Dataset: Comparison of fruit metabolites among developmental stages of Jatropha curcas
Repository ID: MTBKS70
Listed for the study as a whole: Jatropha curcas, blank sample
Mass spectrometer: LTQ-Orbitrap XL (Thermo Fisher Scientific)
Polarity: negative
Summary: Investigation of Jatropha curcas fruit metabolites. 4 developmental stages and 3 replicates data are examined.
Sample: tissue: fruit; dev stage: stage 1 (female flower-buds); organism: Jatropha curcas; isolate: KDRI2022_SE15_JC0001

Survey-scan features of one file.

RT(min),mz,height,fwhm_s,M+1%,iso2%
6.87,1196.372,2.8e5,8,46,16
6.87,651.198,2.7e5,16,27,-
6.87,1075.319,2.3e5,8,-,-
6.87,431.103,2.0e5,8,-,-
6.87,373.071,1.8e5,8,-,-
6.87,286.093,1.8e5,16,-,-
6.87,261.019,1.8e5,11,-,-
6.87,620.019,1.8e5,8,-,-
6.87,426.125,1.6e5,6,-,-
6.87,485.149,1.5e5,10,-,-
6.87,589.161,1.5e5,10,30,-
6.89,313.041,1.1e6,10,8,-
6.89,365.156,7.6e5,8,19,-
6.89,471.135,6.2e5,8,17,-
6.89,443.015,4.7e5,11,17,63
6.89,310.141,4.6e5,7,-,-
6.89,275.088,1.8e5,7,-,-
6.89,207.060,1.7e5,15,-,-
6.89,538.177,1.5e5,8,-,-
6.92,347.193,9.8e5,7,-,-
6.92,346.114,7.4e5,8,14,-
6.92,348.102,6.9e5,16,17,-
6.92,379.135,6.6e5,7,10,-
6.92,522.202,3.7e5,8,25,-
6.92,353.156,3.2e5,8,-,-
6.92,1061.329,3.1e5,15,-,-
6.92,393.062,2.3e5,8,-,-
6.92,263.088,2.1e5,8,-,-
6.92,779.293,1.7e5,7,-,-
6.92,515.208,1.6e5,7,-,-
6.92,394.107,1.6e5,11,-,-
6.92,271.070,1.5e5,7,-,-
6.92,219.098,1.5e5,6,-,-
6.92,395.059,1.3e5,7,-,-
6.95,299.062,8.5e5,8,-,-
6.95,885.235,4.6e5,8,32,-
6.95,365.120,4.6e5,8,-,-
6.95,457.096,4.4e5,6,-,-
6.95,551.182,4.2e5,10,26,20
6.95,558.176,3.5e5,6,-,-
6.95,307.043,2.9e5,8,-,-
6.95,576.214,1.4e5,6,-,-
6.95,535.187,1.4e5,8,-,-
6.95,1039.393,1.4e5,6,-,-
6.97,323.146,4.0e5,8,-,-
6.97,419.104,3.7e5,10,-,-
6.97,815.266,3.0e5,10,27,-
6.97,781.224,2.9e5,13,37,-
6.97,507.192,2.3e5,8,-,-
6.97,427.085,2.2e5,6,-,-
6.97,537.203,1.7e5,6,-,-
6.97,713.235,1.7e5,10,31,-
6.97,563.182,1.4e5,8,-,-
6.97,522.175,1.4e5,8,-,-
7.00,163.025,6.4e5,10,-,-
7.00,239.041,4.3e5,8,-,-
7.00,181.072,3.4e5,21,-,-
7.00,397.075,3.1e5,8,-,-
7.00,357.103,2.3e5,18,-,-
7.00,103.004,2.2e5,21,-,-
7.00,498.154,1.8e5,8,-,-
7.00,202.036,1.7e5,6,-,-
7.00,353.109,1.5e5,33,-,-
7.00,369.014,1.4e5,8,-,-
7.03,220.046,1.2e6,8,-,-
7.03,359.083,6.1e5,6,-,-
7.03,491.161,4.8e5,10,-,-
7.03,917.298,4.7e5,5,-,-
7.03,755.245,4.5e5,6,-,-
7.03,461.151,4.1e5,8,-,-
7.03,389.093,3.6e5,6,-,-
7.03,337.054,3.4e5,6,-,-
7.03,947.308,2.6e5,6,45,-
7.03,247.022,2.6e5,6,-,-
7.03,477.182,2.0e5,8,-,-
7.03,475.166,1.9e5,6,-,-
7.03,447.171,1.7e5,8,-,-
7.05,882.272,1.1e6,5,-,-
7.05,540.129,9.8e5,10,-,-
7.05,133.012,9.6e5,11,-,-
7.05,887.287,8.7e5,5,-,-
7.05,294.083,7.6e5,7,-,-
7.05,653.214,5.5e5,5,21,-
7.05,221.030,4.4e5,7,-,-
7.05,354.067,3.3e5,5,-,-
7.05,412.073,3.3e5,6,-,-
7.05,683.224,2.7e5,8,-,-
7.05,547.151,2.4e5,8,-,-
7.05,324.093,2.3e5,8,-,-
7.05,867.188,1.9e5,8,-,-
7.08,487.130,1.2e6,5,-,-
7.08,473.150,1.2e6,7,-,-
7.08,783.240,1.1e6,7,28,18
7.08,323.028,9.7e5,7,-,-
7.08,177.040,8.0e5,10,-,-
7.08,1075.318,7.9e5,7,52,-
7.08,515.055,7.3e5,5,-,-
7.08,385.098,6.0e5,7,-,-
7.08,193.072,5.5e5,7,-,-
7.08,517.140,5.1e5,8,-,-
